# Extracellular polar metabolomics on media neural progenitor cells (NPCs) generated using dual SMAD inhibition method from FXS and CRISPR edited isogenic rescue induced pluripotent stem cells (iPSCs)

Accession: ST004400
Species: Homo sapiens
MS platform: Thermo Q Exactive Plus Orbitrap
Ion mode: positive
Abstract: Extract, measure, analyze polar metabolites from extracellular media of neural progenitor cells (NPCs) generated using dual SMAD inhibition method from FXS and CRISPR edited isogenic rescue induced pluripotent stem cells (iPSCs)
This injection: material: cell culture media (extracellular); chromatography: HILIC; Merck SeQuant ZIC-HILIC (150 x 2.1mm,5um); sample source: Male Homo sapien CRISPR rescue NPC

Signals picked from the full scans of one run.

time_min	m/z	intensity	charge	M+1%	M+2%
5.30	194.117	1.2e6	-	-	-
5.30	129.102	1.0e6	-	-	-
5.30	139.123	7.8e5	-	-	-
5.33	86.097	3.7e7	1	6	-
5.33	235.074	1.4e6	1	7	-
5.33	115.123	6.3e5	-	-	-
5.35	343.200	4.2e6	1	11	-
5.35	88.076	3.9e6	-	-	-
5.35	360.179	2.7e6	1	14	-
5.35	342.216	1.1e6	-	-	-
5.35	327.205	7.4e5	-	-	-
5.35	132.097	5.4e5	-	-	-
5.42	277.061	1.0e7	1	10	8
5.42	297.158	7.9e5	-	-	-
5.42	285.167	6.2e5	-	-	-
5.42	753.255	5.5e5	-	-	-
5.44	515.160	3.6e6	1	20	15
5.44	204.123	6.9e5	-	-	-
5.44	240.121	5.6e5	-	-	-
5.44	739.282	5.5e5	-	-	-
5.49	239.139	2.8e6	-	-	-
5.51	239.056	9.6e5	-	-	-
5.51	312.194	7.3e5	-	-	-
5.54	954.901	1.0e6	-	-	-
5.54	481.196	1.0e6	-	-	-
5.54	242.098	6.6e5	-	-	-
5.54	79.477	5.4e5	-	-	-
5.56	239.086	3.1e6	-	-	-
5.56	239.155	1.3e6	-	-	-
5.58	477.204	6.3e8	1	19	8
5.58	715.302	3.7e7	1	26	17
5.58	953.400	9.4e6	1	52	29
5.58	79.478	1.6e6	-	-	-
5.58	119.300	1.3e6	-	-	-
5.61	239.106	2.1e9	1	8	5
5.61	152.037	1.7e6	-	-	-
5.61	221.095	1.2e6	-	-	-
5.61	88.076	1.2e6	-	-	-
5.63	240.104	1.2e7	-	-	-
5.63	477.232	2.4e6	-	-	-
5.63	953.901	1.8e6	-	-	-
5.63	99.091	1.8e6	-	-	-
5.63	81.976	5.5e5	-	-	-
5.65	86.097	1.8e7	-	-	-
5.65	239.118	1.5e7	-	-	-
5.65	370.200	6.1e6	1	12	-
5.65	481.206	1.7e6	-	-	-
5.65	956.400	9.2e5	-	-	-
5.68	118.086	6.8e6	-	-	-
5.68	239.082	2.1e6	-	-	-
5.70	239.075	1.9e6	-	-	-
5.72	239.125	2.9e6	-	-	-
5.72	239.146	2.0e6	-	-	-
5.72	239.078	1.7e6	-	-	-
5.72	152.054	8.5e5	-	-	-
5.75	133.032	7.5e6	-	-	-
5.77	388.156	2.9e6	-	-	-
5.79	88.076	2.5e6	-	-	-
5.79	975.382	9.5e5	1	53	-
5.82	150.058	1.9e7	1	7	-
5.82	104.053	2.1e6	-	-	-
5.82	607.238	5.3e5	1	48	-
5.84	188.070	9.9e6	1	12	-
5.84	133.032	7.0e6	1	7	-
5.84	205.097	6.4e6	1	11	-
5.84	284.163	5.6e6	1	10	-
5.84	443.195	2.1e6	1	26	-
5.84	450.193	1.8e6	-	-	-
5.84	105.102	1.5e6	-	-	-
5.84	262.128	5.3e5	-	-	-
5.87	737.284	4.1e6	1	31	18
5.87	198.025	4.1e6	1	6	10
5.87	130.159	2.7e6	-	-	-
5.87	436.123	8.3e5	-	-	-
5.89	499.186	6.1e6	1	19	8
5.89	516.163	5.5e5	-	-	-
5.91	136.062	5.4e6	-	-	-
5.91	343.200	5.2e6	1	11	5
5.91	124.087	2.7e6	-	-	-
5.91	753.254	7.9e5	1	34	16
5.91	297.158	7.3e5	-	-	-
5.94	277.061	1.1e7	1	8	8
5.94	360.179	3.4e6	-	-	-
5.94	342.216	1.7e6	1	12	-
5.94	119.090	1.1e6	-	-	-
5.94	327.205	9.4e5	1	14	-
5.94	168.069	8.8e5	-	-	-
5.94	111.092	8.1e5	-	-	-
5.94	115.123	7.2e5	-	-	-
5.96	127.123	9.6e5	-	-	-
5.98	261.087	9.0e6	1	10	1
5.98	139.050	1.0e6	-	-	-
5.98	206.024	5.8e5	-	-	-
6.01	104.071	1.3e6	-	-	-
6.01	280.138	8.5e5	1	14	-
6.03	88.076	6.5e6	-	-	-
6.06	104.118	1.6e6	-	-	-
6.06	112.051	6.4e5	-	-	-
6.08	140.118	1.4e6	-	-	-
6.13	74.097	6.9e6	-	-	-
6.13	124.087	3.9e6	-	-	-
6.13	186.123	5.4e5	-	-	-
6.15	144.982	7.9e5	-	-	-
6.20	136.062	7.7e6	-	-	-
6.20	131.118	4.5e6	1	9	-
6.20	147.113	3.0e6	1	8	-
6.20	125.071	2.5e6	-	-	-
6.20	115.123	1.0e6	-	-	-
6.25	104.071	1.4e6	-	-	-
6.27	72.081	5.9e6	-	-	-
6.27	126.055	1.4e6	-	-	-
6.27	111.092	1.2e6	-	-	-
6.27	152.057	9.4e5	-	-	-
6.27	109.076	5.7e5	-	-	-
6.29	105.102	7.3e6	-	-	-
6.29	115.087	1.3e6	1	6	-
6.32	88.076	8.4e6	-	-	-
6.32	129.102	2.5e6	-	-	-
6.32	127.087	1.6e6	-	-	-
6.32	90.092	1.2e6	-	-	-
6.34	171.113	3.5e6	-	-	-
6.39	124.087	3.1e6	-	-	-
6.39	129.102	3.1e6	-	-	-
6.39	126.103	1.4e6	-	-	-
6.39	145.133	7.2e5	-	-	-
6.41	72.081	3.9e7	1	6	-
6.41	168.069	1.8e6	-	-	-
6.44	118.086	8.6e7	1	6	-
6.44	72.081	4.0e7	1	5	-
6.44	104.071	1.7e6	-	-	-
6.48	104.118	2.6e6	-	-	-
6.48	127.087	1.7e6	-	-	-
6.48	87.092	1.5e6	-	-	-
6.48	118.082	5.6e5	1	13	-
6.48	162.050	5.4e5	-	-	-
6.51	105.102	7.7e6	-	-	-
6.51	126.103	1.6e6	-	-	-
6.51	141.102	1.4e6	-	-	-
6.51	70.066	1.1e6	-	-	-
6.51	194.084	7.0e5	-	-	-
6.51	154.134	7.0e5	-	-	-
6.53	88.076	8.2e6	-	-	-
6.56	166.097	5.6e5	-	-	-
6.58	70.066	9.4e6	-	-	-
6.58	141.102	1.3e6	-	-	-
6.58	114.066	1.1e6	-	-	-
6.58	100.112	6.0e5	-	-	-
6.60	113.107	6.7e6	1	7	-
6.63	104.107	1.7e6	-	-	-
6.63	116.066	1.4e6	-	-	-
6.65	136.076	3.9e6	-	-	-
6.65	354.169	8.8e5	-	-	-
6.70	116.071	3.3e8	1	0	-
6.70	70.066	2.3e7	1	7	-
6.70	117.074	1.9e7	1	2	1
6.70	246.094	1.3e6	1	8	-
6.70	157.097	8.0e5	1	10	-
6.72	234.077	3.7e6	1	7	5
6.72	147.044	2.0e6	-	-	-
6.72	224.113	1.0e6	-	-	-
6.75	116.066	2.2e6	-	-	-
6.75	116.076	8.4e5	-	-	-
6.75	116.063	5.4e5	-	-	-
6.77	123.044	3.7e6	1	8	-
6.77	119.049	2.0e6	1	10	-
6.77	117.068	1.1e6	-	-	-
6.79	182.081	2.6e7	1	9	1
6.79	136.076	9.8e6	1	8	-
6.79	165.054	8.5e6	1	9	-
6.79	105.102	6.1e6	-	-	-
6.79	156.042	1.7e6	1	6	8
6.79	87.092	1.6e6	-	-	-
6.79	91.055	1.4e6	1	11	-
6.79	95.049	7.0e5	-	-	-
6.79	118.065	5.5e5	-	-	-
6.82	226.045	7.3e5	-	-	-
6.84	113.107	4.4e6	-	-	-
6.84	250.051	3.7e6	1	8	7
6.84	240.095	1.6e6	-	-	-
6.86	138.102	4.6e6	1	8	-
6.86	104.118	2.8e6	-	-	-
6.86	218.113	1.6e6	1	9	-
6.86	121.065	5.8e5	1	14	-
6.89	88.076	8.7e6	-	-	-
6.89	224.128	2.2e6	-	-	-
6.94	126.103	1.5e6	-	-	-
6.96	122.081	2.1e7	1	4	-
6.96	104.107	1.6e6	-	-	-
6.98	104.071	2.5e6	-	-	-
6.98	125.071	1.9e6	-	-	-
6.98	90.092	1.2e6	-	-	-
7.03	105.102	7.8e6	-	-	-
7.03	162.103	6.6e5	-	-	-
7.10	162.112	2.5e8	1	8	1
7.10	139.123	9.8e5	1	15	-
7.10	163.109	8.9e5	-	-	-
7.10	102.092	8.9e5	-	-	-
7.13	104.118	2.5e6	1	6	-
7.13	146.117	2.0e6	1	10	-
7.13	104.107	1.8e6	-	-	-
